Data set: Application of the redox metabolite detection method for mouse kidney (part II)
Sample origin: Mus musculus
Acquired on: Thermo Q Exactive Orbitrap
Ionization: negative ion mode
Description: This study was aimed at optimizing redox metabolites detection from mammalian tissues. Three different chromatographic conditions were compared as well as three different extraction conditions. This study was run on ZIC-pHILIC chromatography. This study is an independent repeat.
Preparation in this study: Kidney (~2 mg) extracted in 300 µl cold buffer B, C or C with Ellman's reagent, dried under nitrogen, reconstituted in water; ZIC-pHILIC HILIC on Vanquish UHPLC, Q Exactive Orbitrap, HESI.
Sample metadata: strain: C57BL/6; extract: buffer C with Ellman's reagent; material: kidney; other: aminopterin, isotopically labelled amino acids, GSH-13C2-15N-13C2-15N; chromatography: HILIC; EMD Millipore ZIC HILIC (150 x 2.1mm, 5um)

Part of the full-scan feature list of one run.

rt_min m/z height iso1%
8.36 381.085 1.5e5 -
8.36 294.009 9.4e4 -
8.36 116.072 9.3e4 -
8.36 98.025 7.7e4 -
8.36 74.993 7.1e4 -
8.38 381.981 7.1e5 15
8.38 383.066 8.2e4 -
8.38 208.010 7.2e4 -
8.41 404.023 1.2e5 -
8.41 136.004 9.3e4 -
8.41 166.023 7.6e4 -
8.41 386.035 7.2e4 -
8.42 382.063 5.8e5 -
8.43 154.015 4.3e5 -
8.43 288.120 3.0e5 -
8.43 226.039 2.8e5 -
8.43 151.004 2.6e5 -
8.43 182.007 1.5e5 -
8.43 376.137 1.4e5 -
8.43 364.052 1.3e5 -
8.43 607.939 9.2e4 -
8.43 289.140 9.0e4 -
8.43 203.989 8.1e4 -
8.46 111.009 8.8e5 -
8.46 96.977 2.6e5 -
8.46 113.024 2.3e5 -
8.46 280.029 2.0e5 13
8.46 140.984 1.2e5 -
8.46 125.900 8.2e4 -
8.46 200.020 7.5e4 -
8.46 198.954 7.2e4 -
8.48 371.020 9.7e5 13
8.48 141.980 7.8e5 -
8.48 295.885 3.5e5 -
8.48 106.996 3.2e5 -
8.48 297.883 2.8e5 -
8.48 319.031 2.1e5 -
8.48 353.010 1.6e5 -
8.48 218.031 1.3e5 -
8.48 122.968 1.3e5 -
8.48 252.034 1.0e5 -
8.48 305.051 1.0e5 -
8.48 114.020 9.7e4 -
8.48 170.018 9.2e4 -
8.48 353.036 9.1e4 -
8.48 162.041 8.6e4 -
8.48 127.076 7.5e4 -
8.50 166.999 2.7e5 -
8.50 174.013 1.7e5 -
8.50 152.981 9.7e4 -
8.52 239.115 9.3e5 11
8.53 284.125 2.0e5 -
8.53 303.465 1.6e5 -
8.53 140.984 1.5e5 -
8.53 143.071 1.5e5 -
8.53 74.994 9.9e4 -
8.53 348.057 8.9e4 -
8.53 198.088 8.5e4 -
8.55 304.954 8.7e4 -
8.55 172.958 2.0e5 -
8.58 302.958 3.8e5 -
8.58 80.965 2.0e5 -
8.58 255.992 2.0e5 -
8.58 356.056 7.5e4 -
8.58 157.051 7.3e4 -
8.60 99.009 6.9e5 -
8.60 142.999 6.4e5 -
8.60 347.026 5.9e5 16
8.60 90.971 3.2e5 -
8.60 332.012 3.2e5 7
8.60 168.013 2.6e5 -
8.60 140.984 1.8e5 -
8.60 280.976 1.7e5 -
8.60 236.005 1.7e5 -
8.60 235.170 1.6e5 -
8.60 156.943 9.2e4 -
8.60 95.935 7.4e4 -
8.63 308.099 4.3e5 11
8.63 353.073 2.1e5 -
8.63 146.046 1.6e5 -
8.63 141.017 1.3e5 -
8.63 187.022 1.2e5 -
8.63 179.977 9.9e4 -
8.63 123.061 8.6e4 -
8.63 212.002 7.6e4 -
8.65 310.078 3.1e5 -
8.65 387.078 4.0e5 15
8.65 189.088 2.8e5 -
8.65 385.981 9.6e4 34
8.65 159.066 8.7e4 -
8.65 135.045 7.2e4 -
8.68 203.104 1.6e5 -
8.68 145.051 1.3e5 -
8.68 171.066 1.1e5 -
8.70 215.033 5.9e5 -
8.70 84.009 4.9e5 -
8.70 318.131 3.5e5 -
8.70 343.042 2.0e5 -
8.70 384.989 2.0e5 21
8.70 292.067 2.0e5 -
